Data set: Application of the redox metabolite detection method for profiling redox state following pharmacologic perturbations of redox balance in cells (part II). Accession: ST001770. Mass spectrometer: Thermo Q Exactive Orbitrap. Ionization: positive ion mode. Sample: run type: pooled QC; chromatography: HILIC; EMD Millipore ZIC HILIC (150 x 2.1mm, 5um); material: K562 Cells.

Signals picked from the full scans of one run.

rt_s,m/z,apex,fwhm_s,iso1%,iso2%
280,89.995,4.4e5,34,-,-
280,415.161,3.1e5,17,-,-
280,412.861,2.7e5,21,-,-
280,91.771,1.3e5,8,-,-
282,227.085,7.4e5,17,-,-
282,215.139,6.0e5,19,-,-
282,166.077,4.5e5,13,-,-
282,350.986,4.5e5,17,-,-
282,91.054,4.1e5,8,-,-
282,98.023,4.0e5,17,-,-
282,220.204,2.6e5,23,-,-
284,229.154,8.2e5,19,-,-
284,180.077,5.5e5,6,-,-
284,138.066,4.8e5,8,-,-
284,114.037,4.8e5,11,-,-
284,307.111,4.8e5,15,-,-
284,128.053,3.9e5,11,-,-
284,88.278,1.8e5,13,-,-
286,353.098,8.8e5,11,-,-
286,118.065,8.5e5,8,-,-
286,91.054,7.3e5,8,-,-
286,166.096,6.4e5,8,-,-
286,107.049,5.6e5,13,-,-
286,77.038,4.3e5,8,-,-
286,398.174,4.3e5,8,-,-
286,410.174,2.9e5,6,-,-
286,572.085,2.7e5,13,-,-
286,79.054,1.7e5,11,-,-
286,353.292,1.6e5,8,-,-
286,76.356,1.6e5,8,-,-
286,165.795,1.1e5,8,-,-
287,308.116,6.1e4,19,-,-
288,175.110,9.5e5,15,-,-
288,167.083,8.2e5,13,-,-
288,289.055,7.5e5,11,-,-
288,337.031,7.1e5,30,-,-
288,121.078,5.1e5,11,-,-
288,190.086,3.1e5,13,-,-
288,336.109,2.9e5,11,-,-
288,111.081,2.8e5,13,-,-
288,171.103,2.8e5,11,-,-
288,240.142,1.8e5,45,-,-
288,170.081,1.8e5,19,-,-
288,121.065,1.5e5,13,-,-
290,120.085,7.9e5,11,-,-
290,788.615,7.3e5,47,-,-
290,88.076,5.0e5,49,-,-
290,762.591,4.2e5,45,-,-
290,746.605,4.0e5,79,-,-
290,128.101,3.8e5,11,-,-
290,175.119,3.7e5,17,-,-
290,166.073,2.2e5,13,-,-
290,446.981,2.0e5,17,-,-
290,150.063,1.8e5,13,-,-
290,334.113,1.8e5,11,-,-
290,172.097,1.8e5,41,-,-
290,166.111,1.8e5,8,-,-
290,128.071,1.4e5,15,-,-
290,84.508,1.0e5,17,-,-
292,786.600,1.0e6,49,-,-
292,367.005,2.9e5,32,-,-
292,319.020,2.4e5,15,-,-
292,298.115,2.1e5,8,-,-
292,346.160,2.1e5,15,-,-
292,166.030,2.1e5,13,-,-
292,255.097,2.0e5,15,-,-
292,704.578,1.5e5,17,-,-
292,191.139,1.4e5,9,-,-
292,163.075,1.3e5,34,-,-
292,300.201,1.1e5,56,-,-
292,758.220,1.1e5,34,-,-
292,101.060,1.0e5,32,-,-
294,336.023,9.6e5,79,-,-
294,276.144,5.4e5,21,-,-
294,200.092,3.3e5,23,-,-
294,120.075,2.9e5,11,-,-
294,125.090,2.8e5,88,-,-
294,126.022,2.7e5,15,-,-
294,345.087,2.5e5,23,-,-
294,474.010,2.3e5,30,-,-
294,290.123,2.3e5,43,-,-
294,90.548,2.1e5,36,-,-
294,436.931,1.8e5,36,-,-
294,189.123,1.7e5,19,-,-
294,718.573,1.6e5,15,-,-
294,90.546,1.6e5,40,-,-
294,168.032,1.6e5,9,-,-
294,440.267,1.6e5,30,-,-
294,143.154,1.5e5,45,-,-
294,450.933,1.3e5,21,-,-
294,195.102,1.2e5,9,-,-
294,314.110,9.4e4,9,-,-
294,246.170,9.0e4,11,-,-
294,220.132,8.2e4,9,-,-
297,395.127,2.0e5,23,-,-
297,815.634,1.1e5,30,-,-
297,192.087,8.6e4,11,-,-
299,156.066,3.5e5,15,-,-
299,200.176,1.8e5,17,-,-
299,532.439,7.3e4,15,-,-
299,151.112,6.5e4,21,-,-
299,180.102,6.0e4,13,-,-
301,144.066,4.3e5,21,-,-
301,182.048,3.1e5,45,-,-
301,139.098,3.0e5,17,-,-
301,448.363,2.9e5,60,-,-
301,440.184,2.5e5,23,-,-
301,148.060,2.2e5,23,-,-
301,263.160,1.4e5,21,-,-
301,114.055,1.4e5,45,-,-
301,302.123,1.4e5,17,-,-
301,219.134,1.3e5,15,-,-
301,381.111,1.3e5,36,-,-
301,418.932,1.2e5,21,-,-
301,488.358,1.0e5,47,-,-
301,247.092,9.9e4,9,-,-
301,557.009,7.5e4,11,-,-
301,277.147,7.3e4,9,-,-
301,830.901,6.8e4,9,-,-
301,90.659,6.0e4,11,-,-
303,201.087,2.4e5,32,-,-
303,218.102,1.7e5,23,-,-
303,220.114,7.8e4,9,-,-
303,290.134,7.4e4,15,-,-
305,383.400,1.3e5,28,-,-
307,188.092,1.5e5,23,-,-
307,127.123,9.5e4,15,-,-
307,874.899,9.3e4,17,-,-
307,217.154,8.7e4,15,-,-
307,263.168,8.0e4,17,-,-
307,376.060,7.3e4,17,-,-
307,344.227,7.3e4,19,-,-
307,256.175,5.8e4,9,-,-
307,212.106,5.3e4,11,-,-
309,178.086,4.1e5,19,-,-
309,83.060,1.6e5,56,-,-
309,382.034,1.5e5,30,-,-
309,330.060,1.4e5,21,-,-
309,313.175,1.4e5,144,-,-
309,496.939,1.2e5,19,-,-
309,664.461,8.5e4,13,-,-
309,294.054,8.4e4,13,-,-
309,195.102,8.2e4,11,-,-
309,168.066,7.6e4,21,-,-
309,335.192,7.6e4,19,-,-
309,178.123,7.6e4,15,-,-
309,445.036,7.2e4,11,-,-
309,207.159,6.9e4,13,-,-
309,324.217,5.9e4,17,-,-
309,191.111,5.1e4,13,-,-
311,262.165,6.7e5,26,-,-
311,426.169,1.7e5,28,-,-
311,464.373,1.6e5,30,-,-
311,358.233,1.5e5,23,-,-
311,123.092,1.5e5,32,-,-
311,137.046,1.1e5,15,-,-
311,474.379,7.6e4,21,-,-
311,289.248,6.6e4,13,-,-
311,213.160,6.5e4,13,-,-
311,84.508,6.4e4,30,-,-
311,153.091,5.9e4,17,-,-
311,174.128,5.5e4,11,-,-
311,149.117,5.2e4,9,-,-
314,837.917,4.8e5,28,-,-
314,427.074,2.7e5,21,-,-
314,298.114,1.7e5,15,-,-
314,304.248,1.0e5,28,-,-
314,120.066,9.6e4,38,-,-
314,192.138,9.4e4,15,-,-
314,164.045,8.6e4,9,-,-
314,746.568,7.4e4,9,-,-
314,333.334,7.0e4,17,-,-
314,187.120,6.5e4,9,-,-
314,759.222,5.6e4,9,-,-
316,148.097,3.8e5,15,-,-
316,242.113,1.5e5,30,-,-
316,141.139,1.4e5,60,-,-
316,208.170,1.3e5,23,-,-
316,89.071,1.2e5,19,-,-
316,150.113,9.6e4,30,-,-
316,444.332,8.5e4,36,-,-
316,217.097,7.7e4,11,-,-
316,280.162,7.3e4,23,-,-
316,375.098,7.0e4,9,-,-
318,113.107,7.8e5,81,-,-
318,146.980,4.5e5,90,-,-
318,158.154,3.3e5,142,-,-
318,210.196,2.4e5,133,-,-
318,125.107,2.1e5,56,-,-
318,120.044,1.5e5,11,-,-
318,116.107,1.4e5,69,-,-
318,339.345,1.2e5,58,-,-
318,166.072,1.1e5,13,-,-
318,469.436,1.1e5,15,-,-
318,178.123,1.1e5,26,-,-
318,112.076,1.1e5,53,-,-
318,117.091,9.9e4,15,-,-
320,144.102,1.0e6,15,11,-
320,111.092,9.4e5,73,9,-
320,144.982,8.8e5,94,-,-
320,202.180,8.0e5,64,12,-
320,732.553,6.8e5,47,51,-
320,258.108,5.4e5,15,-,-
320,170.096,5.2e5,133,-,-
320,245.149,4.8e5,17,-,-
320,132.109,4.5e5,11,-,-
320,301.048,4.4e5,36,-,-
320,271.038,3.9e5,28,-,-
320,187.108,3.9e5,19,-,-
320,138.103,3.6e5,66,-,-
320,789.619,3.6e5,75,26,-
320,433.331,3.3e5,242,-,-
320,129.066,3.3e5,15,-,-
320,703.574,3.2e5,19,-,-
320,136.076,3.2e5,17,-,-
320,126.066,3.1e5,15,-,-
320,167.154,3.1e5,75,-,-
320,132.094,2.6e5,17,-,-
320,161.096,2.5e5,216,-,-
320,146.060,2.5e5,15,-,-
320,217.118,2.4e5,45,-,-
320,243.170,2.3e5,15,-,-
320,159.149,2.3e5,64,-,-
320,122.096,2.3e5,60,-,-
320,560.046,2.3e5,13,-,-
320,391.284,2.2e5,53,-,-
320,747.608,2.1e5,66,-,-
320,166.053,2.0e5,19,-,-
320,386.989,2.0e5,21,-,-
320,231.074,1.8e5,15,-,-
320,172.153,1.7e5,132,-,-
320,86.101,1.6e5,9,-,-
320,720.589,1.6e5,49,-,-
320,208.064,1.5e5,21,-,-
320,132.092,1.5e5,13,-,-
320,183.078,1.5e5,77,-,-
320,201.123,1.4e5,56,-,-
320,177.113,1.4e5,19,-,-
320,852.887,1.3e5,26,-,-
320,444.270,1.2e5,39,-,-
320,517.421,1.2e5,11,-,-
320,235.080,1.2e5,21,-,-
320,94.065,1.2e5,9,-,-
320,159.117,1.2e5,134,-,-
320,89.060,1.2e5,38,-,-
320,554.335,1.2e5,15,-,-
320,482.405,1.1e5,17,-,-
320,86.118,1.1e5,9,-,-
320,512.206,1.1e5,15,-,-
320,142.086,1.1e5,51,-,-
320,163.087,1.0e5,13,-,-
320,772.620,1.0e5,21,-,-
320,460.100,1.0e5,11,-,-
320,130.086,6.5e4,19,-,-
322,630.049,9.9e5,30,27,16
322,203.103,9.7e5,21,-,-
322,370.233,8.2e5,15,20,-
322,199.180,7.9e5,417,-,-
322,134.106,7.3e5,13,-,-
322,133.099,5.1e5,15,-,-
322,111.055,5.1e5,15,-,-
322,249.185,4.3e5,239,-,-
322,86.099,4.2e5,11,-,-
322,782.961,3.8e5,21,33,-
322,838.912,3.7e5,23,35,-
322,758.568,3.6e5,49,-,-
322,734.568,3.3e5,45,-,-
322,252.997,3.2e5,149,-,-
322,184.181,3.2e5,112,-,-
322,134.109,2.9e5,13,-,-
322,186.076,2.9e5,30,-,-
322,132.143,2.8e5,11,-,-
322,706.537,2.6e5,23,45,-
322,228.196,2.6e5,144,-,-
322,239.148,2.4e5,216,-,-
322,425.301,2.4e5,19,-,-
322,120.056,1.9e5,64,-,-
322,191.164,1.9e5,77,-,-
322,123.055,1.8e5,38,-,-
322,138.116,1.6e5,13,-,-
322,132.119,1.5e5,13,-,-
322,813.682,1.4e5,26,-,-
322,235.169,1.4e5,56,-,-
322,560.470,1.3e5,56,-,-
322,782.567,1.1e5,21,-,-
322,172.170,1.1e5,43,-,-
322,236.149,1.1e5,21,-,-
322,139.050,1.0e5,39,-,-
322,138.122,1.0e5,13,-,-
322,214.099,9.7e4,21,-,-
322,282.221,9.3e4,15,-,-
322,174.128,9.0e4,19,-,-
322,169.134,8.9e4,17,-,-
322,500.043,8.8e4,23,-,-
322,447.347,8.6e4,26,-,-
322,140.071,8.5e4,24,-,-
322,399.347,7.0e4,32,-,-
322,209.154,6.9e4,30,-,-
324,132.096,9.9e5,13,-,-
324,331.002,9.0e5,404,-,-
324,221.092,6.3e5,17,-,-
324,92.110,6.0e5,15,-,-
324,136.062,3.9e5,75,-,-
324,227.139,3.4e5,62,-,-
324,328.011,3.2e5,242,-,-
324,86.093,2.7e5,13,-,-
324,219.174,1.9e5,123,-,-
324,140.126,1.7e5,56,-,-
324,252.102,1.2e5,11,-,-
324,140.107,1.1e5,11,-,-
324,86.075,1.1e5,13,-,-
324,192.081,1.0e5,21,-,-
324,332.145,9.7e4,19,-,-
324,167.107,9.2e4,13,-,-
324,342.169,9.0e4,11,-,-
324,219.195,8.9e4,47,-,-
324,152.128,8.7e4,24,-,-
324,324.217,8.4e4,24,-,-
324,280.105,7.7e4,9,-,-
326,804.943,4.7e5,24,34,-
326,228.232,3.1e5,246,-,-
326,244.190,2.0e5,94,-,-
326,125.071,1.5e5,53,-,-
326,144.138,8.8e4,21,-,-
326,139.112,6.7e4,11,-,-
329,121.072,2.2e5,9,-,-
329,269.124,1.5e5,41,-,-
329,205.119,1.4e5,15,-,-
329,320.134,1.3e5,15,-,-
329,332.005,9.5e4,104,-,-
329,228.123,9.2e4,53,-,-
329,246.145,6.6e4,9,-,-
331,75.100,2.8e5,239,-,-
331,100.112,2.1e5,97,-,-
331,227.086,1.1e5,15,-,-
331,477.152,5.7e4,11,-,-
333,173.092,7.3e5,17,-,-
333,155.081,4.5e5,17,-,-
333,85.028,3.5e5,11,-,-
333,76.076,3.2e5,15,-,-
333,204.108,1.9e5,15,-,-
333,285.200,1.6e5,88,-,-
333,337.031,8.3e4,9,-,-
333,285.181,6.7e4,21,-,-
335,202.119,4.2e5,21,-,-
335,431.384,2.4e5,94,-,-
335,216.098,2.0e5,13,-,-
335,340.267,1.7e5,56,-,-
335,436.342,1.3e5,49,-,-
335,261.242,1.2e5,82,-,-
335,358.200,1.1e5,47,-,-
335,102.091,1.0e5,41,-,-
335,383.399,1.0e5,15,-,-
335,474.379,9.5e4,11,-,-
335,460.269,9.1e4,17,-,-
335,129.139,7.1e4,15,-,-
337,204.133,6.5e5,15,-,-
337,228.098,5.9e5,41,-,-
337,204.111,4.2e5,19,-,-
337,408.971,2.7e5,34,-,-
337,204.105,2.4e5,15,-,-
337,204.139,1.9e5,9,-,-
337,440.267,9.0e4,19,-,-
337,364.136,8.6e4,15,-,-
337,289.248,7.7e4,13,-,-
337,203.184,7.3e4,13,-,-
337,198.124,6.7e4,17,-,-
337,690.214,6.3e4,9,-,-
337,342.300,5.4e4,9,-,-
337,474.010,5.0e4,9,-,-
339,266.088,4.1e5,19,-,-
339,84.044,1.3e5,9,-,-
339,150.027,7.2e4,15,-,-
339,174.034,7.1e4,15,-,-
339,358.295,6.6e4,9,-,-
339,207.159,5.2e4,11,-,-
341,145.049,5.2e5,19,-,-
341,300.120,4.8e5,17,-,-
341,279.159,4.7e5,254,-,-
341,116.071,4.0e5,21,-,-
341,284.099,2.9e5,32,-,-
341,227.175,1.5e5,58,-,-
341,304.248,1.2e5,28,-,-
341,710.199,1.1e5,24,-,-
341,167.107,8.1e4,11,-,-
341,229.101,7.9e4,11,-,-
341,112.087,7.8e4,15,-,-
341,400.244,7.8e4,9,-,-
341,84.508,7.6e4,24,-,-
341,234.185,7.6e4,15,-,-
341,808.584,6.4e4,9,-,-
344,132.108,7.9e5,9,-,-
344,194.085,6.1e5,43,-,-
344,86.099,3.4e5,13,-,-
344,160.097,2.9e5,17,-,-
344,177.058,2.3e5,17,-,-
344,189.087,1.7e5,24,-,-
344,294.054,1.3e5,36,-,-
344,360.362,1.3e5,73,-,-
344,87.093,1.3e5,6,-,-
